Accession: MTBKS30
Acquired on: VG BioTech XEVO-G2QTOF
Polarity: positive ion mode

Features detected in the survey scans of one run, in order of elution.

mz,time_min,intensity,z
225.110,2.88,2.5e2,-
381.557,2.88,1.4e2,-
1415.389,2.91,4.5e2,-
531.110,2.91,2.9e2,-
513.112,2.91,2.2e2,-
489.134,2.91,1.6e2,-
1413.386,2.91,1.2e2,-
516.114,2.93,5.0e2,-
693.206,2.93,4.2e2,-
158.002,2.93,3.5e2,-
726.232,2.93,2.1e2,-
147.077,2.95,6.0e2,-
549.164,2.95,4.2e2,-
518.133,2.95,4.1e2,-
723.166,2.95,2.1e2,-
619.240,2.95,2.0e2,-
371.098,2.97,2.5e2,-
724.177,2.97,2.1e2,-
223.132,2.97,2.1e2,-
549.199,2.97,1.2e2,-
499.117,3.01,4.0e2,-
169.083,3.01,1.6e2,-
327.097,3.01,1.3e2,-
273.064,3.02,5.2e2,-
417.157,3.02,3.4e2,-
871.220,3.02,2.5e2,-
656.216,3.02,1.2e2,-
500.133,3.02,1.2e2,-
505.183,3.04,4.6e2,-
694.213,3.04,1.4e2,-
297.079,3.04,1.2e2,-
179.035,3.06,3.3e2,-
499.125,3.08,5.7e2,-
175.148,3.08,4.5e2,-
190.046,3.08,3.6e2,-
135.043,3.08,3.2e2,-
181.090,3.08,2.7e2,-
735.661,3.08,2.2e2,-
735.143,3.10,4.6e2,-
227.090,3.13,5.8e2,-
